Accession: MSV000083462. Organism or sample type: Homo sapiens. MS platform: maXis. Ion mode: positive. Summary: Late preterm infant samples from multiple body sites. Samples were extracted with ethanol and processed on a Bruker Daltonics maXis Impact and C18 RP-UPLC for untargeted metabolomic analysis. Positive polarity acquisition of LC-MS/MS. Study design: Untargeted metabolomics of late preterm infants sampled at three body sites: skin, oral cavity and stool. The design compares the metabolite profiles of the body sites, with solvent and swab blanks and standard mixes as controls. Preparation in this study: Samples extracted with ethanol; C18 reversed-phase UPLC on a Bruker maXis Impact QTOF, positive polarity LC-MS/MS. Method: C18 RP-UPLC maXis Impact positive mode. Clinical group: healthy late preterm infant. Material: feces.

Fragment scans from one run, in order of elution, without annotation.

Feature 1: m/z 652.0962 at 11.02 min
117.091 [54]
174.073 [118]
203.095 [44]
204.092 [73]
209.034 [72]
232.118 [52]
247.051 [56]
249.066 [90]
261.138 [93]
290.160 [61]
307.103 [46]
337.108 [999]
338.111 [214]
505.344 [81]
648.449 [207]
648.787 [250]
649.117 [141]
649.453 [52]

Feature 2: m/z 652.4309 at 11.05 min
99.080 [46]
155.079 [51]
174.074 [91]
203.096 [48]
232.114 [68]
249.061 [48]
337.107 [999]
338.107 [231]
365.154 [71]
423.189 [46]
447.293 [60]
481.228 [54]
505.339 [49]
563.376 [56]
621.419 [84]
648.785 [129]
649.116 [158]
649.448 [89]

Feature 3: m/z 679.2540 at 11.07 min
337.106 [513]
338.109 [46]
365.138 [999]
366.142 [257]
367.148 [39]

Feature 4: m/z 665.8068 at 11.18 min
117.091 [808]
174.074 [599]
186.127 [476]
232.115 [520]
233.117 [430]
261.137 [430]
351.229 [512]
380.247 [552]
409.275 [690]
438.293 [520]
438.792 [491]
447.294 [999]
467.311 [550]
467.811 [533]
505.338 [489]
563.376 [811]
621.425 [559]
663.478 [500]

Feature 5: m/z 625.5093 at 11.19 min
477.992 [48]
540.008 [125]
558.017 [43]
622.032 [999]
623.034 [253]

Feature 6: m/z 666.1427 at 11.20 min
117.091 [681]
155.081 [550]
174.072 [584]
175.134 [500]
203.096 [845]
232.116 [649]
313.200 [514]
380.248 [632]
389.253 [691]
409.272 [611]
438.293 [666]
447.292 [999]
467.312 [637]
505.335 [879]
525.350 [563]
563.378 [955]
621.422 [898]
663.466 [605]

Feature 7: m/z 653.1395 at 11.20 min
87.042 [94]
108.086 [195]
115.076 [99]
117.090 [119]
137.108 [104]
157.126 [115]
166.128 [78]
175.135 [149]
186.124 [50]
195.151 [62]
337.107 [999]
338.110 [135]
339.118 [46]
389.250 [105]
447.296 [77]
505.334 [77]
563.376 [77]
621.421 [89]

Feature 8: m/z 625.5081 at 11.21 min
477.992 [47]
540.007 [119]
558.020 [45]
622.032 [999]
623.034 [249]

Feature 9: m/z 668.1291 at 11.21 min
117.091 [104]
174.072 [121]
175.133 [136]
203.094 [104]
232.115 [75]
307.104 [76]
380.249 [80]
389.251 [92]
409.268 [126]
438.292 [116]
438.795 [75]
447.294 [149]
467.315 [86]
496.331 [73]
505.333 [133]
563.381 [86]
621.421 [162]
668.127 [999]

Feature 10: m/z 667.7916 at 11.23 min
117.092 [50]
174.073 [52]
175.133 [49]
203.096 [81]
261.135 [56]
380.247 [54]
389.255 [65]
409.271 [83]
409.777 [60]
438.292 [86]
438.791 [51]
447.296 [124]
467.310 [56]
467.815 [50]
505.338 [105]
563.378 [84]
621.422 [67]
667.792 [999]

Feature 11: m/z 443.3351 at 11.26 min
117.958 [30]
163.078 [45]
177.033 [28]
179.070 [51]
259.035 [82]
315.095 [74]
333.110 [42]
343.171 [37]
389.170 [128]
390.171 [38]
443.337 [999]

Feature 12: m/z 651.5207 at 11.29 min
87.043 [65]
99.080 [101]
108.085 [182]
115.074 [179]
117.091 [313]
157.104 [80]
157.122 [152]
175.135 [143]
195.149 [96]
233.175 [108]
337.108 [999]
338.110 [353]
341.308 [107]
389.254 [76]
447.294 [123]
505.341 [93]
563.376 [119]
621.415 [69]

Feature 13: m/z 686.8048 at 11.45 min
117.092 [98]
174.075 [146]
175.133 [74]
186.129 [84]
203.095 [102]
232.118 [145]
261.138 [137]
290.158 [82]
409.267 [69]
447.301 [76]
467.317 [72]
496.332 [73]
505.332 [115]
563.379 [93]
597.306 [68]
621.419 [142]
655.357 [75]
686.802 [999]

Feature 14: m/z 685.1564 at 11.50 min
99.080 [661]
157.103 [311]
174.073 [858]
186.126 [350]
203.094 [806]
232.117 [518]
233.114 [449]
261.137 [377]
380.250 [318]
389.259 [403]
409.269 [999]
438.289 [540]
447.294 [655]
467.315 [288]
496.335 [288]
505.339 [455]
621.416 [387]
679.466 [439]

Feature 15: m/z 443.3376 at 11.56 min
179.070 [35]
259.034 [37]
315.097 [92]
333.110 [30]
389.173 [72]
443.337 [999]

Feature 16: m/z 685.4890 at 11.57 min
117.090 [417]
157.106 [457]
174.071 [999]
203.095 [496]
232.117 [609]
233.117 [443]
233.178 [553]
261.141 [413]
380.247 [410]
409.272 [661]
438.288 [410]
447.297 [827]
467.318 [556]
496.322 [490]
505.332 [685]
621.426 [787]
679.470 [698]
680.464 [433]

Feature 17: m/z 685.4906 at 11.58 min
117.090 [753]
155.081 [529]
174.073 [362]
203.096 [805]
232.115 [523]
261.136 [661]
371.248 [351]
389.253 [581]
438.792 [423]
447.295 [999]
467.310 [531]
505.334 [481]
525.357 [462]
554.381 [368]
563.390 [639]
583.396 [385]
621.426 [329]
679.466 [609]

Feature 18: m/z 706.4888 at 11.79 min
117.090 [46]
186.125 [40]
233.175 [30]
365.138 [442]
366.142 [74]
380.250 [44]
389.253 [69]
409.271 [51]
438.288 [60]
447.296 [54]
467.312 [57]
496.334 [43]
505.333 [47]
525.356 [40]
563.379 [52]
621.420 [57]
679.461 [55]
706.489 [999]

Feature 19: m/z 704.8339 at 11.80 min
117.091 [185]
157.103 [163]
186.126 [110]
365.138 [999]
366.143 [123]
380.248 [152]
380.753 [101]
389.258 [129]
409.267 [129]
438.287 [161]
447.297 [204]
467.305 [145]
496.332 [166]
505.332 [185]
554.377 [150]
563.378 [126]
621.420 [213]
679.462 [153]

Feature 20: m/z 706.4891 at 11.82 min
117.090 [41]
175.135 [34]
365.138 [280]
366.140 [67]
380.249 [32]
389.250 [63]
409.269 [45]
438.291 [53]
447.297 [63]
467.311 [54]
496.333 [69]
505.336 [33]
525.353 [57]
554.378 [42]
563.382 [43]
621.416 [46]
679.464 [62]
706.488 [999]

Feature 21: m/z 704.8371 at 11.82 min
117.091 [198]
175.134 [169]
365.139 [999]
366.143 [230]
380.252 [173]
389.250 [251]
409.270 [211]
438.289 [277]
438.792 [217]
447.294 [298]
467.313 [219]
467.815 [162]
496.335 [272]
505.331 [255]
525.353 [164]
563.384 [181]
621.423 [223]
679.465 [205]

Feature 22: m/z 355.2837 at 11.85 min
133.975 [66]
200.032 [46]
353.269 [66]
355.284 [999]

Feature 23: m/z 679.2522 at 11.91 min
264.271 [32]
337.107 [459]
338.111 [94]
365.139 [999]
366.139 [174]
367.143 [34]

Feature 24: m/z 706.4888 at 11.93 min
117.091 [31]
365.138 [216]
366.143 [50]
380.252 [43]
389.253 [50]
409.268 [60]
438.289 [64]
438.794 [34]
447.295 [65]
467.310 [67]
496.332 [51]
505.338 [38]
525.357 [29]
554.375 [32]
563.378 [41]
621.420 [49]
679.459 [41]
706.487 [999]

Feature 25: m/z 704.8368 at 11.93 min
117.090 [176]
186.123 [125]
313.203 [112]
351.227 [134]
365.139 [999]
366.139 [137]
380.250 [104]
389.256 [114]
409.269 [234]
438.289 [260]
447.296 [229]
467.312 [167]
467.810 [113]
496.331 [139]
525.354 [139]
563.379 [181]
621.416 [170]
679.457 [174]

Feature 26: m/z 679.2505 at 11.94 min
337.107 [510]
338.110 [82]
365.138 [999]
366.142 [241]

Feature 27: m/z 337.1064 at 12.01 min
335.186 [62]
337.106 [999]

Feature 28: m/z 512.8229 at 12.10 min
226.895 [64]
280.875 [53]
318.792 [81]
319.811 [49]
336.804 [192]
363.792 [85]
379.795 [53]
381.801 [221]
408.793 [78]
426.799 [190]
487.819 [65]
489.805 [59]
509.549 [999]
510.481 [52]
510.554 [266]

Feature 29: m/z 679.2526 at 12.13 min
337.106 [470]
338.109 [102]
365.137 [999]
366.141 [235]

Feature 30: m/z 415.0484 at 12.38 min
105.033 [330]
149.060 [999]
150.063 [103]
150.984 [110]
168.995 [33]
177.000 [50]
195.011 [119]
212.985 [118]
220.988 [47]
230.996 [56]
239.001 [154]
257.013 [32]
265.018 [65]
283.027 [231]
284.028 [35]

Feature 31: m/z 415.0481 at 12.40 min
105.033 [335]
149.060 [999]
150.063 [93]
150.984 [128]
168.994 [56]
176.999 [39]
194.976 [37]
195.011 [108]
212.987 [108]
230.993 [61]
239.000 [155]
265.014 [43]
283.027 [195]
284.028 [34]

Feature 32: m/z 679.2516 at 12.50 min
337.106 [493]
338.108 [92]
365.137 [999]
366.140 [205]
367.143 [34]

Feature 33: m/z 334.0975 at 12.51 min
105.033 [286]
149.060 [999]
150.063 [124]
215.024 [34]
